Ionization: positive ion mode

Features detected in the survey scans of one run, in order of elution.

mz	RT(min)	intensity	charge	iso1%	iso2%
229.139	7.37	5.1e3	-	-	-
348.287	7.37	4.6e3	-	-	-
326.306	7.37	2.4e4	1	20	-
140.997	7.37	1.2e4	-	-	-
577.521	7.37	4.5e3	-	-	-
184.984	7.38	7.2e3	-	-	-
143.958	7.38	6.3e3	-	-	-
225.911	7.38	6.1e3	-	-	-
361.234	7.38	1.1e4	-	-	-
99.512	7.38	7.9e3	-	-	-
185.114	7.39	5.5e3	-	-	-
552.329	7.39	5.2e3	-	-	-
428.333	7.39	4.9e3	1	32	-
125.083	7.40	8.0e3	-	-	-
217.104	7.40	6.5e3	-	-	-
410.761	7.40	5.1e3	-	-	-
215.092	7.40	4.6e3	-	-	-
735.416	7.41	2.5e4	1	38	-
518.322	7.41	1.8e4	1	23	-
478.327	7.41	1.5e4	1	24	-
355.320	7.41	5.9e3	-	-	-
265.650	7.42	8.5e3	-	-	-
889.524	7.42	6.3e3	1	48	-
530.294	7.42	5.5e3	1	23	-
492.572	7.43	2.2e4	-	-	-
288.670	7.43	1.0e4	2	29	-
308.189	7.43	5.8e3	-	-	-
320.331	7.43	5.4e3	-	-	-
487.247	7.43	4.5e3	-	-	-
538.623	7.43	7.1e3	-	-	-
731.530	7.43	5.9e3	-	-	-
501.298	7.44	4.7e3	-	-	-
526.429	7.46	6.7e3	1	31	-
556.372	7.46	4.5e3	-	-	-
293.224	7.46	3.2e4	1	21	-
558.390	7.46	3.0e4	1	36	-
259.170	7.46	1.2e4	1	15	-
717.413	7.46	1.0e4	1	48	27
735.388	7.46	9.2e3	1	46	47
247.167	7.46	9.1e3	-	-	-
128.061	7.46	9.0e3	-	-	-
115.053	7.46	8.2e3	-	-	-
802.537	7.46	7.4e3	-	-	-
273.183	7.46	7.3e3	-	-	-
389.175	7.46	6.8e3	-	-	-
283.206	7.46	6.7e3	-	-	-
755.536	7.46	6.4e3	-	-	-
233.152	7.46	6.2e3	-	-	-
207.137	7.46	5.1e3	-	-	-
145.100	7.46	5.0e3	-	-	-
129.068	7.46	4.5e3	-	-	-
723.433	7.46	4.5e3	-	-	-
351.218	7.47	3.9e4	1	31	14
293.228	7.47	3.5e4	-	-	-
383.165	7.47	1.5e4	1	21	-
540.340	7.47	1.2e4	1	26	-
269.227	7.47	1.1e4	1	21	-
215.179	7.47	1.1e4	-	-	-
245.154	7.47	8.5e3	-	-	-
435.181	7.47	7.3e3	1	26	-
287.201	7.47	6.6e3	-	-	-
175.147	7.47	6.2e3	-	-	-
131.084	7.47	5.6e3	-	-	-
161.131	7.47	4.6e3	-	-	-
163.147	7.47	4.6e3	-	-	-
749.520	7.47	4.4e3	-	-	-
502.326	7.48	1.9e4	1	23	-
584.404	7.48	1.1e4	-	-	-
199.187	7.48	7.6e3	-	-	-
562.422	7.49	2.7e4	1	30	-
679.421	7.49	4.4e3	1	52	-
586.386	7.49	4.8e3	-	-	-
491.273	7.50	1.5e4	-	-	-
564.402	7.50	1.3e4	1	28	-
146.980	7.50	5.9e3	-	-	-
151.034	7.51	7.2e3	-	-	-
214.089	7.51	3.9e4	1	13	-
731.541	7.51	6.6e3	-	-	-
256.263	7.52	2.2e4	-	-	-
343.286	7.52	1.6e4	1	10	-
744.573	7.52	7.0e3	-	-	-
229.139	7.52	5.7e3	-	-	-
185.116	7.52	5.2e3	-	-	-
255.232	7.54	2.8e4	-	-	-
770.498	7.54	4.6e3	-	-	-
378.297	7.54	4.5e3	-	-	-
311.150	7.54	4.0e4	1	20	39
334.204	7.54	1.8e4	1	20	-
318.227	7.54	1.7e4	1	28	13
293.178	7.54	1.5e4	1	17	-
370.275	7.54	1.3e4	-	-	-
299.194	7.54	7.6e3	-	-	-
350.178	7.54	5.8e3	-	-	-
149.132	7.55	7.6e3	-	-	-
309.144	7.55	6.2e3	-	-	-
368.198	7.56	3.1e4	2	43	-
735.671	7.56	1.9e4	-	-	-
325.138	7.56	1.0e4	-	-	-
378.182	7.56	8.7e3	2	42	-
753.359	7.56	8.6e3	1	43	-
360.210	7.56	8.1e3	2	55	-
455.180	7.56	3.4e4	1	23	-
714.737	7.56	2.8e4	-	-	-
473.416	7.56	2.2e4	-	-	-
159.076	7.56	1.9e4	-	-	-
377.186	7.56	1.8e4	2	50	-
529.256	7.56	8.1e3	1	32	-
585.317	7.56	4.8e3	-	-	-
757.374	7.57	5.9e3	1	39	-
510.451	7.57	3.6e4	1	30	5
354.293	7.57	6.6e3	-	-	-
703.447	7.57	5.9e3	-	-	-
777.380	7.57	4.4e3	-	-	-
327.215	7.58	3.2e4	1	29	-
359.165	7.58	2.2e4	1	20	-
669.416	7.58	1.6e4	1	39	11
245.224	7.58	1.5e4	1	18	-
605.549	7.58	1.5e4	1	38	-
717.892	7.58	1.2e4	-	-	-
364.162	7.58	1.1e4	-	-	-
147.044	7.58	1.0e4	-	-	-
185.130	7.58	1.0e4	-	-	-
739.392	7.58	9.5e3	-	-	-
365.160	7.58	7.9e3	-	-	-
163.147	7.58	6.8e3	-	-	-
411.180	7.58	6.3e3	-	-	-
167.107	7.58	5.7e3	-	-	-
263.198	7.58	5.1e3	-	-	-
187.148	7.58	4.7e3	-	-	-
207.137	7.59	2.7e4	1	12	-
854.563	7.59	2.4e4	-	-	-
217.158	7.59	1.7e4	-	-	-
802.533	7.59	1.6e4	-	-	-
128.061	7.59	1.4e4	-	-	-
850.550	7.59	1.3e4	1	37	-
115.054	7.59	1.3e4	-	-	-
203.179	7.59	1.3e4	1	18	-
223.167	7.59	1.3e4	-	-	-
627.531	7.59	1.2e4	1	40	-
712.450	7.59	1.1e4	1	56	-
131.085	7.59	1.1e4	-	-	-
249.185	7.59	1.1e4	-	-	-
171.116	7.59	1.0e4	-	-	-
209.153	7.59	9.7e3	-	-	-
562.426	7.59	9.0e3	-	-	-
135.116	7.59	8.6e3	-	-	-
770.574	7.59	8.2e3	-	-	-
584.404	7.59	8.1e3	-	-	-
161.131	7.59	8.0e3	-	-	-
346.272	7.59	7.8e3	-	-	-
121.100	7.59	7.8e3	-	-	-
189.126	7.59	7.6e3	-	-	-
191.179	7.59	7.4e3	-	-	-
91.054	7.59	7.3e3	-	-	-
145.100	7.59	6.8e3	-	-	-
609.486	7.59	6.4e3	-	-	-
718.543	7.59	6.3e3	-	-	-
151.148	7.59	6.2e3	-	-	-
129.069	7.59	6.0e3	-	-	-
755.371	7.59	5.9e3	1	35	-
369.351	7.59	5.7e3	-	-	-
193.120	7.59	5.7e3	-	-	-
876.570	7.59	5.6e3	1	49	-
117.069	7.59	5.6e3	-	-	-
119.084	7.59	5.2e3	-	-	-
629.543	7.59	4.9e3	-	-	-
157.100	7.59	4.9e3	-	-	-
517.288	7.59	4.7e3	-	-	-
803.516	7.59	4.6e3	-	-	-
560.401	7.59	4.5e3	-	-	-
118.064	7.59	2.7e4	-	-	-
856.577	7.59	2.0e4	1	36	-
687.387	7.59	1.5e4	1	41	44
603.533	7.59	1.2e4	1	41	-
796.587	7.59	1.1e4	-	-	-
792.562	7.59	1.1e4	1	52	-
804.839	7.59	1.1e4	-	-	-
177.164	7.59	9.6e3	-	-	-
728.579	7.59	7.8e3	-	-	-
175.147	7.59	7.6e3	-	-	-
105.069	7.59	6.8e3	-	-	-
675.431	7.59	6.4e3	-	-	-
614.448	7.59	6.0e3	1	34	-
725.830	7.59	5.6e3	-	-	-
137.132	7.59	5.5e3	-	-	-
243.210	7.59	5.1e3	-	-	-
133.101	7.59	4.9e3	-	-	-
629.551	7.59	4.4e3	-	-	-
812.603	7.60	1.8e4	-	-	-
872.537	7.60	1.3e4	-	-	-
536.465	7.60	7.7e3	-	-	-
592.468	7.60	7.3e3	-	-	-
271.282	7.60	6.4e3	-	-	-
417.199	7.60	5.6e3	-	-	-
762.589	7.60	3.0e4	-	-	-
358.275	7.60	5.9e3	-	-	-
703.844	7.60	5.5e3	-	-	-
734.566	7.61	1.6e4	-	-	-
731.539	7.61	1.2e4	-	-	-
522.389	7.61	7.2e3	-	-	-
